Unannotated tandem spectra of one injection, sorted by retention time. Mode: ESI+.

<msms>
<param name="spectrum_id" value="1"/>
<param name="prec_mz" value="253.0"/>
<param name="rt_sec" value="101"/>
<mz>235.0 198.9 216.9 217.9 200.9 237.0 115.0 208.9 126.9 168.9 218.9 253.0 93.5 180.9 160.5 157.0 175.0 233.0 139.0 209.9 86.3 171.0</mz>
<intensity>10000 8252 7524 5972 5776 4370 3010 2961 2671 2573 2524 2476 2427 2427 2379 2330 2330 2330 2281 2233 2185 2136</intensity>
</msms>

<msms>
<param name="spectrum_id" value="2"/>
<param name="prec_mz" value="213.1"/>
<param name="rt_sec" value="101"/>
<mz>143.0 125.0 116.0 164.0 134.0 134.9 98.0 160.9 164.5 117.5 186.1 143.5 89.0 108.0 165.0 108.8 141.0 154.9 144.0 105.1 196.1 212.9</mz>
<intensity>10000 9067 8599 7266 6401 6064 4133 4133 4067 3799 3799 3667 3601 3601 3601 3533 3533 3533 3467 3333 3267 3267</intensity>
</msms>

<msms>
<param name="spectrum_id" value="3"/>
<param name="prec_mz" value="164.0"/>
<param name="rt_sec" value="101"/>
<mz>134.0 107.0 144.0 49.7 116.0 117.0 125.0 134.9 116.9 134.5 89.9 120.0 98.5 154.0 138.9 108.1 143.5 153.0 143.0 126.0 89.0 135.9</mz>
<intensity>10000 7930 5947 5317 5137 4866 4775 4775 4685 4595 4504 4414 4324 4143 3965 3513 3513 3513 3423 3333 3154 3154</intensity>
</msms>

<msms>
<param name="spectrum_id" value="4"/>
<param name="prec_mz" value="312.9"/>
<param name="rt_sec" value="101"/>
<mz>294.9 258.9 263.9 218.9 270.4 293.2 293.9 207.9 282.4 297.9 195.2 274.9 278.9 280.9 203.2 264.4 267.9 295.9 246.9 261.9 312.9 118.9</mz>
<intensity>10000 4009 3821 2830 2830 2737 2642 2595 2595 2500 2452 2406 2406 2406 2358 2358 2264 2264 2217 2170 2170 2123</intensity>
</msms>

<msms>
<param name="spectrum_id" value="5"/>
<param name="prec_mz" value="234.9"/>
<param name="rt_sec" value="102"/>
<mz>216.9 139.0 235.0 198.9 180.9 208.9 186.9 178.9 134.0 132.9 200.4 223.5 183.9 126.0 202.0 205.0 120.8 129.6 150.5 125.5 182.9 222.9</mz>
<intensity>10000 8667 8501 6724 5225 4612 4443 3999 3667 3110 3110 2944 2834 2778 2778 2778 2666 2666 2612 2556 2500 2500</intensity>
</msms>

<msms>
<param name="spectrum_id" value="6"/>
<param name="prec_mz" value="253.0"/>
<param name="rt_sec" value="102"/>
<mz>198.9 234.9 216.9 168.9 183.9 253.0 236.0 112.9 168.5 157.0 98.0 206.9 212.4 156.9 199.9 236.9 215.0 142.0 166.9 139.5 177.9 163.9</mz>
<intensity>10000 9790 5977 4534 3389 2925 2881 2668 2668 2542 2416 2373 2373 2330 2330 2330 2288 2161 2076 2034 2034 1991</intensity>
</msms>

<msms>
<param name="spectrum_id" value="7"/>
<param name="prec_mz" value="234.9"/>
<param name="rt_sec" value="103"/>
<mz>234.9 198.9 180.9 210.9 216.9 200.9 208.9 171.0 193.1 233.0 234.8 54.8 233.0 105.0 157.0 174.9 234.6 143.0 186.9 189.7 190.9 116.0</mz>
<intensity>10000 4907 3669 3296 3071 2922 2883 2472 2397 2397 2397 2285 2173 2059 2059 2023 1947 1910 1910 1910 1910 1873</intensity>
</msms>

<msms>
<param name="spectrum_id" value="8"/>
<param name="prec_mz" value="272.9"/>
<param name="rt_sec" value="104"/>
<mz>235.0 203.9 246.4 107.0 216.9 256.9 175.0 253.4 154.1 185.9 207.4 198.9 203.9 210.9 180.9 228.9 132.9 135.9 237.0 140.9 145.6 233.9</mz>
<intensity>10000 5303 5220 4175 4175 4087 3999 3999 3740 3740 3652 3564 3564 3564 3479 3479 3303 3303 3218 3130 3044 2957</intensity>
</msms>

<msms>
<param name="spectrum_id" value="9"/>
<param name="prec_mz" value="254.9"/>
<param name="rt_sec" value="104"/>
<mz>235.0 216.9 198.9 253.0 217.9 236.0 183.9 180.9 194.9 236.9 200.9 142.6 87.4 148.0 140.9 175.0 213.9 69.9 198.9 205.9 100.7 116.7</mz>
<intensity>10000 6504 5723 3853 3640 3286 2969 2827 2791 2686 2510 2402 2367 2191 1908 1908 1873 1837 1837 1837 1802 1766</intensity>
</msms>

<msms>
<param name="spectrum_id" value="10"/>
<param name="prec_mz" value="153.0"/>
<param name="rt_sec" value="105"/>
<mz>134.9 107.5 125.0 153.0 76.3 51.4 119.0 116.9 135.0 116.9 74.0 131.0 84.0 135.9</mz>
<intensity>10000 2993 2993 2847 2773 2700 2700 2408 2408 2190 2117 2117 1678 876</intensity>
</msms>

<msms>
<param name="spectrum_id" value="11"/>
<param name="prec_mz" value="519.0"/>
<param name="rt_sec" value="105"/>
<mz>301.9 433.9 51.3 321.9 236.4 351.8 432.0 321.9 415.8 388.8 414.8 452.0 250.9 278.0 313.2 319.9 343.8 390.8 451.5 458.8 513.9 395.9</mz>
<intensity>10000 9624 9434 9243 8867 8301 8301 8115 7925 7549 7358 7358 7168 6982 6792 6602 6602 6416 6416 6226 6226 6040</intensity>
</msms>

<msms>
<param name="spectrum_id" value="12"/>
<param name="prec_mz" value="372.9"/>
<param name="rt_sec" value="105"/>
<mz>336.9 354.9 318.9 372.9 330.4 257.9 320.9 298.9 259.8 360.5 336.9 347.9 354.8 314.9 355.9 180.9 241.5 346.9 372.9 280.9 277.6 338.9</mz>
<intensity>10000 9438 7759 5420 5234 5142 5049 4861 4485 4485 4207 4207 4207 4111 4111 3926 3831 3831 3831 3738 3645 3645</intensity>
</msms>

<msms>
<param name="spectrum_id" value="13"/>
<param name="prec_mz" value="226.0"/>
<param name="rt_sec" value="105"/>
<mz>157.0 121.0 175.0 178.9 138.9 87.4 164.9 124.4 138.1 217.9 139.0 119.0 200.9 140.0 169.9 114.9 146.9 177.0 185.0 61.1 142.4 156.9</mz>
<intensity>10000 8335 7710 6147 5835 5522 5522 5415 5415 5415 5312 5210 5000 4895 4895 4792 4792 4688 4480 4167 4167 4167</intensity>
</msms>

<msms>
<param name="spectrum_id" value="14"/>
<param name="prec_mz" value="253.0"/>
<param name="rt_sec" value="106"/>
<mz>198.9 216.9 253.0 234.9 208.9 196.4 117.9 204.9 168.9 249.0 100.5 193.9 158.0 241.4 200.9 232.9 175.0 184.9 134.9 181.9 233.0 237.0</mz>
<intensity>10000 6470 5322 5229 4817 3257 2661 2568 2522 2522 2432 2339 2202 2202 2156 2111 2064 2064 2018 2018 2018 2018</intensity>
</msms>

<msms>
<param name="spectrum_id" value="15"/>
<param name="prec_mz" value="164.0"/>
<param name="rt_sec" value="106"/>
<mz>134.0 98.0 125.0 116.0 107.0 116.9 148.0 125.5 127.0 135.0 89.0 105.0 134.5 118.9 96.8 147.0 134.9 148.9 164.0 128.9 143.5 153.0</mz>
<intensity>10000 8706 7358 6841 6631 4507 3213 3162 3162 3108 2954 2954 2954 2849 2798 2798 2695 2590 2539 2383 2383 2383</intensity>
</msms>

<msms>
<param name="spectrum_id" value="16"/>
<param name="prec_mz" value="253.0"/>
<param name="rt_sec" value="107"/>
<mz>235.0 198.9 216.9 252.9 199.9 236.9 180.9 208.0 157.0 164.5 201.9 155.4 64.9 168.3 170.9 208.9 177.9 194.1 80.6 185.9 202.5 82.5</mz>
<intensity>10000 7617 6914 3088 2852 2617 2483 2249 1980 1980 1946 1913 1846 1846 1846 1846 1812 1812 1779 1779 1779 1744</intensity>
</msms>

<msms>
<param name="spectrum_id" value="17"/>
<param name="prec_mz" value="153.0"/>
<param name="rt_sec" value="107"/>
<mz>116.9 120.9 49.0 153.0 134.9 59.3</mz>
<intensity>10000 5654 5000 4456 3586 1957</intensity>
</msms>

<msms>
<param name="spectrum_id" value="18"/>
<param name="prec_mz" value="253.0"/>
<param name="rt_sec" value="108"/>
<mz>198.9 235.0 216.9 236.9 200.9 191.9 199.9 208.9 253.0 137.1 183.9 235.9 180.9 199.0 63.6 173.0 66.3 157.0 168.9 182.9 195.9 164.5</mz>
<intensity>10000 8745 4539 3320 3174 2915 2915 2769 2769 2729 2620 2510 2324 2288 2177 2103 1956 1882 1882 1882 1882 1808</intensity>
</msms>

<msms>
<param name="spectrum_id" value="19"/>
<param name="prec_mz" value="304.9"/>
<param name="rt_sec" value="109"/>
<mz>263.9 227.9 245.9 75.6 172.0 211.9 216.4 143.0 182.0 209.9 248.9 237.9 245.9 200.9 220.2 229.9 160.1 204.4 213.1 98.0 261.9 228.9</mz>
<intensity>10000 6611 6035 4958 4546 3967 3967 3801 3801 3801 3718 3635 3555 3472 3472 3472 3389 3306 3223 3057 2976 2810</intensity>
</msms>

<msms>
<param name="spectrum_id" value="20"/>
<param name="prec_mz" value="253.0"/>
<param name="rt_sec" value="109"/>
<mz>235.0 198.9 216.9 253.0 200.9 235.9 218.9 180.9 208.9 168.9 134.8 199.0 237.9 82.5 121.0 235.0 211.5 140.9 135.0 192.9 201.2 140.1</mz>
<intensity>10000 5981 3647 3013 1791 1769 1725 1637 1637 1354 1288 1223 1201 1179 1179 1179 1135 1113 1070 1070 1070 1048</intensity>
</msms>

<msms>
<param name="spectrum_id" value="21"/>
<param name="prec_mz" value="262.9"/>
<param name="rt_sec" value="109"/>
<mz>235.0 198.9 216.9 237.0 152.9 203.9 134.6 105.1 245.9 158.8 237.9 159.6 262.9 65.7 79.0 164.5 171.0 175.0 95.1 192.1 226.9 244.9</mz>
<intensity>10000 7739 7651 6523 6436 4956 4609 4434 4348 4260 3999 3740 3740 3652 3564 3564 3564 3564 3479 3391 3391 3218</intensity>
</msms>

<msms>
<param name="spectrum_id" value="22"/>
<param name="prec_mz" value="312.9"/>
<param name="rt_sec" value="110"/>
<mz>294.9 276.9 258.9 245.9 291.9 260.9 282.9 269.9 246.9 251.9 250.9 231.4 224.9 268.9 312.9 228.9 295.9 255.9 212.9 264.9 232.9 109.6</mz>
<intensity>10000 9473 7896 5439 5352 5264 4824 4736 4473 4473 4385 4299 4211 4211 4036 3948 3948 3860 3772 3684 3596 3508</intensity>
</msms>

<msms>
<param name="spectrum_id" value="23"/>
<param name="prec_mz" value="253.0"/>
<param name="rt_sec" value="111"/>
<mz>235.0 198.9 216.9 180.9 208.9 222.1 183.9 168.9 162.8 253.0 199.9 183.9 202.9 217.9 182.9 53.8 114.7 200.9 196.9 156.5 198.1 120.2</mz>
<intensity>10000 7100 5454 2898 2261 2128 2048 1968 1782 1755 1676 1569 1569 1543 1462 1437 1410 1410 1329 1304 1304 1277</intensity>
</msms>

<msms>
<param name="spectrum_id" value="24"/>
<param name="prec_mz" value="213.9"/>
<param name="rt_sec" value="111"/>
<mz>108.0 98.0 134.0 109.0 116.0 143.0 147.9 146.0 195.9 192.4 164.0 157.0 79.5 125.0 139.0 146.5 147.4 152.1 138.1 89.0 137.0 142.0</mz>
<intensity>10000 8901 8350 6147 6055 5688 5688 5415 5415 5322 5137 4771 4678 4678 4678 4587 4587 4587 4495 4404 4404 4312</intensity>
</msms>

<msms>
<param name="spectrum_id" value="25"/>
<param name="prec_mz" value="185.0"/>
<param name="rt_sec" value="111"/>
<mz>134.0 125.0 143.0 175.0 107.0 98.0 116.0 89.0 139.0 89.5 161.1 134.5 155.0 164.0 143.5 157.0 116.5 137.0 108.0 111.0 124.9 77.3</mz>
<intensity>10000 7754 4487 3582 3503 3425 3425 3071 2717 2480 2205 2126 2126 2126 2086 2086 2008 2008 1969 1929 1890 1851</intensity>
</msms>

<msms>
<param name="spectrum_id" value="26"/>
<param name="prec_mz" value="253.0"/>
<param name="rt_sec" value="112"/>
<mz>234.9 198.9 180.9 216.9 236.9 252.9 200.9 235.9 199.0 230.9 183.9 157.0 178.9 217.9 218.9 199.9 167.9 177.9 218.9 194.9 127.1 139.0</mz>
<intensity>10000 7515 6899 4290 3757 3206 2971 2102 2039 1975 1910 1890 1720 1550 1422 1338 1295 1295 1274 1252 1232 1232</intensity>
</msms>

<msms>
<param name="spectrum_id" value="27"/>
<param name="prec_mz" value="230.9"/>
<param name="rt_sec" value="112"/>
<mz>200.9 194.9 131.3 155.9 106.0 230.9 129.9 166.9 209.4 212.9 198.9 208.4 107.1 116.0 192.0 96.9 168.9 167.9 60.9 143.1 48.4 68.3</mz>
<intensity>10000 6113 6001 6001 5889 5776 5669 5669 5669 5225 4888 4888 4556 4556 4556 4111 3889 2666 2556 2556 1777 1777</intensity>
</msms>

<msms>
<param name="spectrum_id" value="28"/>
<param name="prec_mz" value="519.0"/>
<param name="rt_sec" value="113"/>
<mz>380.9 156.5 430.8 280.8 292.9 395.5 410.8 167.0 339.5 340.0 416.3 489.7 286.9 351.4 250.9 322.9 497.5 416.9 95.0 314.8 414.8 459.8</mz>
<intensity>10000 7012 6895 5630 5630 5518 5400 5288 5171 5171 5171 4941 4827 4712 4597 4597 4597 4253 4138 4138 4138 4138</intensity>
</msms>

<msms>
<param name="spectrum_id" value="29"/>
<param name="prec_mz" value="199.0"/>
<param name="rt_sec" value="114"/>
<mz>157.0 139.0 175.0 177.0 141.0 158.0 176.0 178.0 171.0 69.6 171.0 81.8 143.9 116.0 120.9 173.9 179.0 183.0 134.9 159.0 116.3 72.4</mz>
<intensity>10000 6641 3640 3159 2759 2759 2759 2561 2321 2280 2159 2080 1920 1880 1880 1880 1801 1801 1760 1760 1720 1680</intensity>
</msms>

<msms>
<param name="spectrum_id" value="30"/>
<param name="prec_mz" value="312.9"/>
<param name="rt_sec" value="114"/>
<mz>294.9 276.9 258.9 312.9 226.4 296.9 261.9 212.9 278.9 295.9 168.0 247.9 252.7 204.6 224.9 103.8 246.9 186.9 259.9 291.9 158.9 238.2</mz>
<intensity>10000 9243 5469 3601 3022 2932 2800 2710 2666 2666 2489 2400 2400 2311 2311 2267 2178 2134 2134 2134 2000 2000</intensity>
</msms>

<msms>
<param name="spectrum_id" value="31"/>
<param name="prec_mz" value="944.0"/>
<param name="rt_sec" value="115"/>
<mz>944.0 424.2 750.6 368.5 944.0 151.0 724.8 439.0 678.0 638.7 775.3 830.6 695.7 536.7 944.1 810.6 717.3 401.8</mz>
<intensity>10000 6079 4922 4846 3770 3384 2847 2769 2769 2539 2461 2461 2384 2230 2000 1615 1461 385</intensity>
</msms>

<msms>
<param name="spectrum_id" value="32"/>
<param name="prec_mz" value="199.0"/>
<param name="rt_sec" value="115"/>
<mz>175.0 139.0 157.0 159.0 123.0 177.0 82.7 171.0 116.5 135.4 102.9 173.4 117.0 158.0 194.9 121.0 141.0 141.0 168.0 80.8 161.3 134.2</mz>
<intensity>10000 6875 6118 5444 4778 3438 2856 2856 2812 2722 2544 2455 2366 2366 2277 2233 2233 2188 2188 2098 2098 1964</intensity>
</msms>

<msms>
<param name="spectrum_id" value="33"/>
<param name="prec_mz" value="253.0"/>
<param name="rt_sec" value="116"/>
<mz>235.0 198.9 216.9 253.0 236.9 139.0 165.0 232.7 219.0 112.5 199.9 236.0 171.3 123.2 234.9 140.9 202.9 213.4 158.9 180.9 183.0 235.9</mz>
<intensity>10000 7246 6045 4619 3005 2881 2057 1898 1741 1709 1677 1614 1550 1487 1487 1456 1456 1456 1425 1425 1425 1425</intensity>
</msms>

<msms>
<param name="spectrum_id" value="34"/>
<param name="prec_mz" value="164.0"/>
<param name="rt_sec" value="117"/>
<mz>116.0 107.0 54.4 134.5 143.0 125.0 107.5 116.9 134.0 98.0 134.9 130.0 89.0 144.1 153.0 119.2 71.9 164.0 97.0 121.8</mz>
<intensity>10000 4360 3223 2795 2749 2703 2607 2607 2322 2180 2085 1754 1232 1090 900 853 663 616 569 474</intensity>
</msms>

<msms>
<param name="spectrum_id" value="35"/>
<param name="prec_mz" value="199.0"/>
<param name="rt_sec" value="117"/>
<mz>175.0 157.0 139.0 121.0 142.3 62.6 164.9 177.0 122.9 122.0 134.9 79.6 179.8 116.9 176.0 54.7 105.0 115.4 61.3 127.4 150.9 123.0</mz>
<intensity>10000 8442 7275 4888 3777 3555 3445 3389 3279 3000 3000 2834 2722 2666 2666 2556 2556 2500 2444 2389 2389 2333</intensity>
</msms>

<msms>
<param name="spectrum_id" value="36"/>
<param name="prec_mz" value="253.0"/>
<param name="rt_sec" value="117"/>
<mz>198.9 234.9 216.9 218.9 180.9 208.9 252.9 117.0 199.0 47.8 213.9 235.9 199.9 236.9 182.4 186.9 200.9 217.7 81.5 121.9 185.9 210.9</mz>
<intensity>10000 8608 6729 3420 3384 3308 2668 2294 2294 2256 2256 2256 2180 2180 2142 2106 2068 2068 1992 1992 1954 1954</intensity>
</msms>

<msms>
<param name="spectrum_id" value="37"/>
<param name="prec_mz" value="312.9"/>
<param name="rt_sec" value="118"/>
<mz>276.9 258.9 294.9 216.9 296.9 88.2 236.9 295.9 298.9 232.0 286.9 264.9 243.4 299.9 145.9 241.9 277.0 297.9 211.4 278.9 269.9 290.9</mz>
<intensity>10000 4351 3088 2140 2070 2000 2000 2000 1930 1790 1790 1754 1719 1685 1614 1614 1614 1614 1578 1578 1473 1438</intensity>
</msms>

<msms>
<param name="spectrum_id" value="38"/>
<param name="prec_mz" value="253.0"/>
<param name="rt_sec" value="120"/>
<mz>234.9 198.9 216.9 237.0 253.0 191.9 123.7 204.4 182.9 194.9 183.9 180.7 140.9 178.9 217.9 240.5 175.5 160.9 148.9 205.9 167.9 235.9</mz>
<intensity>10000 6802 4348 2610 1969 1611 1432 1432 1406 1381 1355 1329 1305 1227 1227 1227 1202 1177 1151 1151 1125 1125</intensity>
</msms>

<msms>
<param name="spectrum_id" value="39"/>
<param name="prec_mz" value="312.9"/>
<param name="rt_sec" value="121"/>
<mz>276.9 294.9 312.9 213.9 278.9 242.9 295.0 242.9 246.9 158.9 282.4 236.9 296.9 96.3 126.0 186.9 270.9 259.6 195.0 194.0 286.9 234.9</mz>
<intensity>10000 8589 5435 4497 4497 3960 3892 3757 3757 3691 3691 3623 3557 3489 3489 3423 3423 3289 3154 3088 3088 3020</intensity>
</msms>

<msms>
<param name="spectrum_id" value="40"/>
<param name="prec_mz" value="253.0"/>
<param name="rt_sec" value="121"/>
<mz>234.9 216.9 198.9 236.0 218.9 236.9 253.0 208.9 45.5 248.9 156.9 214.0 73.2 154.9 200.9 218.9 75.2 84.7 100.7 215.4 121.0 180.9</mz>
<intensity>10000 5952 5757 3306 3191 2507 2422 2023 1709 1681 1595 1595 1538 1538 1482 1482 1425 1396 1396 1396 1367 1367</intensity>
</msms>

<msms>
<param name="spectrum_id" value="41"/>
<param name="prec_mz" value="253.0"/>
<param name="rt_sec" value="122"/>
<mz>234.9 216.9 198.9 180.9 218.9 253.0 232.9 181.4 185.9 151.9 200.9 143.0 205.4 209.9 155.3 236.9 187.9 145.0 203.9 63.9 123.3 61.5</mz>
<intensity>10000 5269 3792 3257 2544 2494 1654 1628 1628 1553 1476 1298 1298 1298 1272 1272 1196 1145 1145 1119 1119 1094</intensity>
</msms>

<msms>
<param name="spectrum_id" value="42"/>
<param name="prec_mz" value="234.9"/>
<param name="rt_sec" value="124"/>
<mz>198.9 234.9 216.9 160.9 162.2 218.9 133.9 169.0 167.6 103.3 74.2 165.9 132.4 222.9 157.0 182.9 200.9 139.0 175.0 77.7 150.9 208.9</mz>
<intensity>10000 7700 4885 4253 3506 3506 3333 3276 3162 3103 3047 2759 2700 2700 2644 2644 2644 2585 2585 2529 2529 2529</intensity>
</msms>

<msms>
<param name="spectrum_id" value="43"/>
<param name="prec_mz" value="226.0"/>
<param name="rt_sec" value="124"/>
<mz>139.0 92.5 131.1 118.9 196.0 157.0 105.0 177.9 148.5 185.0 222.1 116.9 135.9 185.0 163.9 98.0 168.9 190.9 167.0 175.0 121.0 182.9</mz>
<intensity>10000 4519 4519 3853 3853 3704 3333 3333 3259 3259 3259 3110 2888 2888 2815 2742 2296 2296 2148 2000 1704 1630</intensity>
</msms>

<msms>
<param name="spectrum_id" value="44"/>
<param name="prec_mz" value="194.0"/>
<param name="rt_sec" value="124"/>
<mz>116.9 116.0 118.5 150.9 117.9 175.0 132.9 171.0 189.0 143.0 152.9 154.0 134.9 150.4 155.0 135.9 139.0 141.0 140.9</mz>
<intensity>10000 4043 3823 3823 3750 3677 3381 3381 3015 2793 2720 2646 2573 2500 2500 1912 1838 1544 883</intensity>
</msms>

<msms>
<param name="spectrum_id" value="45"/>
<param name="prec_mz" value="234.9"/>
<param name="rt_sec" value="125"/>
<mz>198.9 235.0 216.9 180.9 186.9 160.9 121.0 164.9 208.9 202.0 218.9 178.9 175.0 132.9 212.9 111.5 205.0 188.9 105.0 98.4 165.9 173.4</mz>
<intensity>10000 7554 5278 4033 3647 3606 3176 2617 2617 2576 2532 2446 2404 2318 2318 2274 2231 2189 2146 2103 2103 2103</intensity>
</msms>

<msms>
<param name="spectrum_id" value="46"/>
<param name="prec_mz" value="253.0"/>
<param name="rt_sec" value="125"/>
<mz>235.0 198.9 216.9 253.0 218.9 217.9 225.2 157.0 191.4 152.9 145.7 208.9 105.1 128.8 190.6 98.2 104.6 201.9 216.5 237.0 248.9 154.9</mz>
<intensity>10000 9336 4265 3076 3008 2588 2133 2098 2098 1958 1888 1888 1818 1783 1783 1748 1748 1748 1748 1748 1748 1643</intensity>
</msms>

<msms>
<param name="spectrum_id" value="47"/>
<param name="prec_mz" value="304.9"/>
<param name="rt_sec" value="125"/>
<mz>245.9 227.9 242.9 237.9 213.6 172.4 263.9 198.9 209.9 226.9 68.7 210.9 255.4 244.9 246.9 255.9 238.9 180.8 190.4 227.4 263.9 246.9</mz>
<intensity>10000 7266 5757 5283 5000 4905 4717 4622 4622 4622 4529 4529 4529 4246 4246 4246 4150 3867 3867 3774 3774 3679</intensity>
</msms>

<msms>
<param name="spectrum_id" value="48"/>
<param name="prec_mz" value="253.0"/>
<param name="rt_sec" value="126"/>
<mz>235.0 198.9 216.9 252.9 218.9 237.0 158.9 199.9 199.9 180.9 200.9 241.5 208.9 57.1 164.9 236.0 217.9 217.9 198.0 204.9 210.9 240.4</mz>
<intensity>10000 3438 2490 1948 1488 1354 1272 1136 1136 1069 1069 988 947 934 920 920 893 880 853 839 839 812</intensity>
</msms>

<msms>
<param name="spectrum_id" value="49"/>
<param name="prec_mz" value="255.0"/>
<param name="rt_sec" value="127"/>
<mz>234.9 198.9 216.9 253.0 201.9 236.9 236.0 217.0 228.4 200.9 149.9 64.4 151.0 107.1 185.9 104.9 119.0 123.7 115.7 244.6 194.9 212.9</mz>
<intensity>10000 9829 4302 3647 3105 2622 2194 1709 1709 1681 1653 1624 1624 1595 1595 1567 1567 1567 1482 1482 1453 1453</intensity>
</msms>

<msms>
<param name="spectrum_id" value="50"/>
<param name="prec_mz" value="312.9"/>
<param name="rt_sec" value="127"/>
<mz>276.9 294.9 258.9 260.9 213.9 269.9 54.2 237.9 258.9 216.9 282.9 296.9 252.0 188.9 238.9 196.9 61.4 215.1 287.9 253.9 246.9 281.9</mz>
<intensity>10000 7197 6157 4207 3477 3354 3293 3232 3171 3110 3049 2988 2927 2866 2866 2805 2683 2683 2683 2622 2561 2561</intensity>
</msms>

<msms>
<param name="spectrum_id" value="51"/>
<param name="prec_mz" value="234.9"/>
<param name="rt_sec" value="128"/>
<mz>198.9 235.0 200.9 216.9 157.0 168.9 195.2 198.5 134.0 166.9 74.0 116.0 169.0 177.4 182.9 206.9 92.6 210.9 46.0 76.4 208.9 223.4</mz>
<intensity>10000 6235 4690 4434 4226 3762 3093 3042 2991 2991 2937 2937 2886 2886 2886 2834 2732 2732 2681 2681 2681 2681</intensity>
</msms>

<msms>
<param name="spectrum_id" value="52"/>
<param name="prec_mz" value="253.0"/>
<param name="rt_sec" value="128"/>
<mz>235.0 198.9 216.9 180.9 253.0 217.9 208.9 200.9 173.9 165.9 112.9 91.3 221.9 173.0 215.9 122.6 199.9 204.4 233.9 230.9 239.9 240.9</mz>
<intensity>10000 5728 4163 2406 2351 2162 1946 1892 1810 1757 1703 1649 1621 1567 1541 1432 1432 1405 1405 1378 1378 1324</intensity>
</msms>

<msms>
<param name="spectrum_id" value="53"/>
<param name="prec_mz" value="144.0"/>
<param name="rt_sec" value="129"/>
<mz>125.0 107.0 135.9 135.0 66.7 107.5 127.2 120.9 134.9 103.0 85.3</mz>
<intensity>10000 7842 4319 3760 3679 3601 3359 2720 2321 1281 400</intensity>
</msms>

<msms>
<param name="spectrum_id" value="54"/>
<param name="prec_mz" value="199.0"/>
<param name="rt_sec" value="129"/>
<mz>177.0 157.0 139.0 175.0 121.0 122.9 141.0 116.9 176.0 159.0 134.9 151.0 140.9 110.6 167.0 194.9 162.0 68.7 140.0 139.2 160.0 195.0</mz>
<intensity>10000 8945 8442 8291 7539 6631 5928 4573 4521 3870 3418 3315 3167 3115 3015 3015 2964 2915 2915 2815 2764 2764</intensity>
</msms>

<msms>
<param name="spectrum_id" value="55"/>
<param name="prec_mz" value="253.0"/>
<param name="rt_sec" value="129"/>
<mz>253.0 234.9 198.9 216.9 180.9 236.0 237.0 167.9 121.0 65.6 168.9 183.9 127.4 134.9 221.9 217.9 213.9 134.2 121.0 212.9 61.8 200.9</mz>
<intensity>10000 9946 8286 6572 6133 4253 4199 3535 3259 3206 2983 2983 2927 2927 2927 2874 2817 2761 2708 2651 2598 2598</intensity>
</msms>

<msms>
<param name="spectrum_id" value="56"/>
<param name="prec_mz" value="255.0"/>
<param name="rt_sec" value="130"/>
<mz>235.0 216.9 253.0 198.9 208.9 180.9 107.0 213.9 212.9 72.9 248.9 61.9 98.7 217.9 239.0 99.4 66.5 97.3 194.9 183.9 212.1 134.9</mz>
<intensity>10000 7026 6021 4910 4121 2976 2438 2438 2258 2043 2007 1971 1971 1971 1936 1899 1864 1864 1864 1827 1827 1792</intensity>
</msms>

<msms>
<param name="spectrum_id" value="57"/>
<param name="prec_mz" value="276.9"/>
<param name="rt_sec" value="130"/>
<mz>235.0 198.9 216.9 134.9 157.0 79.0 61.4 162.9 116.9 218.9 112.2 230.9 102.0 199.0 130.9 189.0 194.0 264.8 153.0 161.1 181.0 183.9</mz>
<intensity>10000 6289 5605 4773 4167 3940 3865 3789 3711 3711 3560 3560 3484 3484 3408 3408 3333 3333 3257 3181 3181 3181</intensity>
</msms>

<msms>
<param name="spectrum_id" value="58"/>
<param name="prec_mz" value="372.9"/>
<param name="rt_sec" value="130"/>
<mz>354.9 318.9 320.9 355.9 327.9 317.0 252.9 338.9 372.9 213.1 334.9 291.3 316.2 346.9 266.9 322.9 319.9 126.1 188.9 316.9 300.8 336.9</mz>
<intensity>10000 4077 3152 2935 2717 2664 2610 2500 2445 2391 2391 2283 2283 2228 2174 2174 2119 2010 1631 1631 1522 1522</intensity>
</msms>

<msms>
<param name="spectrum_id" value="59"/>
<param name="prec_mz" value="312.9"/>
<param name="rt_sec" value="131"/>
<mz>294.9 276.9 278.9 312.7 210.9 206.9 258.9 299.9 290.9 271.9 293.1 212.8 261.4 239.9 268.9 230.9 216.9 290.8 222.6 242.9 279.9 307.9</mz>
<intensity>10000 7158 6665 6567 6274 5981 5688 5688 5586 5391 5293 5000 5000 4902 4902 4805 4509 4509 4412 4412 4412 4314</intensity>
</msms>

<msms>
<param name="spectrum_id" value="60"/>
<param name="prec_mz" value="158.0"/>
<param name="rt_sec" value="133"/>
<mz>134.0 143.0 107.0 120.9 116.9 134.5 48.7 116.5 134.9 98.0 89.0 76.1 125.0 116.0 117.9 135.0 89.5 116.0 125.0 108.0 84.3 149.1</mz>
<intensity>10000 6377 5874 5625 5127 4500 4250 4126 4126 4062 3999 3374 3374 3250 3000 3000 2876 2876 2876 2749 2375 2312</intensity>
</msms>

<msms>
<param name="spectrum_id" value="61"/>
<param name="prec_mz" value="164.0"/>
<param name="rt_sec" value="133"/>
<mz>134.0 116.9 130.0 98.0 105.0 49.0 89.0 134.5 155.5 116.0 125.0 145.9 116.5 136.0 143.0 140.9 153.0 107.1 144.0 88.1 98.0 135.0</mz>
<intensity>10000 4546 4546 4395 4319 4167 4167 3940 3940 3865 3865 3711 3408 3333 3333 3105 2576 2197 1288 1061 833 530</intensity>
</msms>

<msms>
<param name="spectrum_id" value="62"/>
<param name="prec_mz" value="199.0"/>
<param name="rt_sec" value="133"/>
<mz>175.0 157.0 159.0 139.0 177.0 140.0 123.0 140.0 88.3 95.0 68.2 135.1 55.5 116.9 140.0 141.0 176.9 193.0 105.3 161.0 138.9 140.9</mz>
<intensity>10000 7769 5757 5625 3884 3750 3528 2500 2455 2277 2233 2233 2188 2142 2142 2098 2098 2098 2053 2053 2009 2009</intensity>
</msms>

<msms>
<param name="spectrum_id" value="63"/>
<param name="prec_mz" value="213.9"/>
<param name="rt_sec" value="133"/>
<mz>134.0 143.0 98.0 175.0 125.0 127.9 157.0 165.9 105.0 126.0 164.0 116.0 137.4 144.0 107.5 210.0 213.9 134.5 135.0 107.0 162.9 185.0</mz>
<intensity>10000 4951 4758 4126 3108 3108 2913 2815 2766 2766 2717 2671 2573 2573 2524 2524 2476 2379 2379 2330 2330 2330</intensity>
</msms>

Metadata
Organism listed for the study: Actinomyces
MS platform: maXis
Study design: Fractions of extracts from 39 marine-derived actinomycete bacterial strains were analysed by LC-MS for natural product discovery. Solvent blanks are interspersed between samples. No experimental comparison is designed.
Data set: ICBG Stuffs Upload
MassIVE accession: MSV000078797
